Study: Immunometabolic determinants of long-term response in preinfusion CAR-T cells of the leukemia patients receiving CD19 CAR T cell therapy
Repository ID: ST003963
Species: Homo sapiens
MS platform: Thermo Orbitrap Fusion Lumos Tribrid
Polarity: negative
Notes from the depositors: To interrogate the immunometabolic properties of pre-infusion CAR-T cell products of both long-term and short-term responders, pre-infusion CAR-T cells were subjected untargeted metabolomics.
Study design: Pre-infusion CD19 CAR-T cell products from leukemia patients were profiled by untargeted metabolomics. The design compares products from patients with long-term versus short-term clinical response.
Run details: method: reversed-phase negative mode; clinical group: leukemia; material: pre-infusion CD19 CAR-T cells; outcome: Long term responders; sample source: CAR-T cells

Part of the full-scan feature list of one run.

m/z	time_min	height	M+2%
177.8453	12.40	6.1e4	-
203.8433	12.40	5.7e4	-
189.8700	12.40	5.5e4	-
202.0900	12.41	2.1e5	-
128.0355	12.41	1.1e5	-
122.8944	12.41	6.7e4	-
159.8790	12.41	4.9e4	-
187.8614	12.42	2.3e5	-
225.9269	12.42	1.7e5	-
189.8584	12.42	1.5e5	-
222.8302	12.43	2.7e5	-
224.8272	12.43	2.6e5	-
209.9490	12.43	1.2e5	18
231.9437	12.43	4.5e4	-
214.8801	12.43	3.2e5	-
245.8950	12.43	2.3e5	-
252.9164	12.43	1.7e5	-
273.8274	12.43	1.6e5	-
249.8490	12.43	1.1e5	-
232.8589	12.43	1.1e5	-
226.8242	12.43	8.1e4	-
251.8462	12.43	8.0e4	-
122.8943	12.43	7.9e4	-
234.8560	12.43	7.5e4	-
207.9182	12.43	7.2e4	-
186.8980	12.43	6.8e4	-
208.9361	12.43	6.7e4	-
242.8877	12.43	6.6e4	-
259.8779	12.43	5.7e4	-
269.9067	12.43	4.8e4	-
241.8991	12.44	2.9e5	-
216.8772	12.44	8.2e4	-
129.9759	12.44	7.8e4	-
224.9090	12.44	4.6e4	-
275.8243	12.45	1.5e5	-
111.0202	12.45	9.5e4	-
201.6828	12.45	4.9e4	-
202.0612	12.46	1.7e5	-
106.0412	12.46	8.0e4	-
180.0338	12.47	1.7e5	5
283.8559	12.47	4.5e4	-
277.8214	12.48	4.7e4	-
111.0201	12.49	9.6e4	-
197.9640	12.50	6.2e4	-
126.9052	12.51	1.2e5	-
109.0408	12.54	7.9e4	-
125.0358	12.57	6.0e4	-
236.9291	12.58	5.2e4	-
209.9267	12.59	5.8e4	-
227.8944	12.61	5.8e4	-
126.9051	12.62	1.6e5	-
111.0201	12.62	1.1e5	-
127.0151	12.62	7.4e4	-
201.6863	12.64	4.4e4	-
233.9308	12.65	7.2e4	-
145.9309	12.66	3.0e5	-
225.8974	12.66	1.8e5	-
239.9030	12.66	7.9e4	-
135.0507	12.66	7.0e4	-
197.9034	12.66	5.8e4	-
111.0201	12.67	1.0e5	-
141.0307	12.67	6.2e4	-
135.9021	12.67	5.5e4	-
229.8743	12.68	5.0e4	-
126.9051	12.69	2.0e5	-
202.0546	12.71	4.5e4	-
202.0548	12.74	4.3e4	-
129.9759	12.75	6.2e4	-
180.8998	12.79	4.6e4	-
111.0201	12.80	1.1e5	-
202.0580	12.81	1.3e5	-
128.0354	12.81	9.8e4	-
135.0506	12.81	7.8e4	-
307.8561	12.86	7.1e4	-
123.9465	12.88	8.2e4	-
202.4732	12.89	4.6e4	-
122.0249	12.92	8.1e4	-
102.9489	12.92	5.0e4	-
201.6852	12.93	4.4e4	-
146.9388	12.94	2.6e5	-
198.9374	12.95	1.9e5	-
202.0580	12.97	7.5e4	-
122.0248	13.00	8.9e4	-
111.0201	13.01	1.1e5	-
117.0194	13.01	8.6e4	-
202.0993	13.06	6.4e4	-
202.0900	13.08	1.5e5	-
125.8733	13.08	1.2e5	-
122.0248	13.12	8.9e4	-
117.0194	13.13	8.4e4	-
352.8538	13.14	8.9e4	-
420.8413	13.15	5.8e4	-
128.0354	13.16	9.9e4	-
117.0194	13.17	8.5e4	-
127.0150	13.27	9.5e4	-
117.0194	13.29	9.4e4	-
117.0194	13.33	9.3e4	-
127.0150	13.38	1.0e5	-
117.0194	13.38	9.8e4	-
131.0351	13.42	8.8e4	-
122.0248	13.44	1.1e5	-
121.0445	13.46	1.1e5	-
202.0580	13.50	1.2e5	-
121.0445	13.50	1.1e5	-
129.0195	13.51	8.3e4	-
117.0194	13.53	1.0e5	-
123.9466	13.54	7.6e4	-
127.0150	13.55	1.0e5	-
126.9051	13.57	2.8e5	-
202.0541	13.59	4.2e4	-
122.0248	13.60	1.2e5	-
200.9669	13.60	9.3e4	-
201.6844	13.65	4.6e4	-
121.0445	13.68	1.0e5	-
202.0581	13.68	7.0e4	-
188.9131	13.71	5.5e4	-
121.0445	13.73	1.1e5	-
129.0194	13.74	8.6e4	-
202.4728	13.74	4.3e4	-
122.0249	13.78	1.2e5	-
159.0665	13.79	5.2e4	-
129.0194	13.86	8.2e4	-
202.0553	13.86	5.7e4	-
122.0249	13.88	1.2e5	-
117.0194	13.88	1.0e5	-
137.0357	13.89	6.3e4	-
202.0570	13.90	4.9e4	-
202.4742	13.92	4.2e4	-
129.0194	13.93	7.8e4	-
122.0249	13.95	1.2e5	-
116.9286	13.96	3.1e5	-
129.0194	13.97	7.7e4	-
112.9993	14.01	2.3e5	-
121.0445	14.01	1.1e5	-
202.0581	14.02	9.3e4	-
129.0194	14.02	8.0e4	-
122.0249	14.04	1.2e5	-
113.0245	14.05	4.6e4	-
129.0194	14.07	8.3e4	-
121.0446	14.08	1.1e5	-
127.0150	14.16	1.2e5	-
117.0194	14.16	1.1e5	-
129.0194	14.17	8.2e4	-
122.0249	14.20	1.1e5	-
135.0507	14.20	9.8e4	-
129.0194	14.20	8.5e4	-
128.0354	14.24	1.1e5	-
116.9830	14.29	4.2e4	-
121.0445	14.31	1.1e5	-
202.0580	14.33	1.1e5	-
122.0249	14.35	1.1e5	-
129.0194	14.35	8.4e4	-
127.0150	14.36	1.1e5	-
137.0358	14.36	6.7e4	-
123.9466	14.37	6.9e4	-
129.0194	14.40	8.3e4	-
121.0445	14.42	1.1e5	-
202.0606	14.43	8.6e4	-
122.0248	14.44	1.1e5	-
201.6823	14.44	4.2e4	-
129.0194	14.49	8.2e4	-
116.0354	14.50	6.3e4	-
202.0539	14.50	4.9e4	-
201.6854	14.50	4.5e4	-
122.0248	14.51	1.1e5	-
129.0194	14.53	8.1e4	-
207.0505	14.53	4.6e4	-
117.0194	14.54	1.2e5	-
128.0354	14.60	1.1e5	-
137.0245	14.60	4.8e4	-
131.0351	14.61	9.8e4	-
121.0445	14.62	1.1e5	-
122.0249	14.65	1.2e5	-
161.0458	14.65	1.1e5	-
127.0150	14.68	1.2e5	-
202.0612	14.69	1.0e5	-
202.0899	14.78	1.7e5	-
129.0195	14.78	8.6e4	-
202.0486	14.81	4.2e4	-
122.0249	14.84	1.2e5	-
138.0198	14.84	4.5e4	-
121.0445	14.85	1.1e5	-
145.0508	14.85	8.5e4	-
127.0150	14.86	1.2e5	-
128.0354	14.86	1.1e5	-
121.0296	14.86	7.9e4	-
122.0249	14.89	1.1e5	-
202.4727	14.92	5.3e4	-
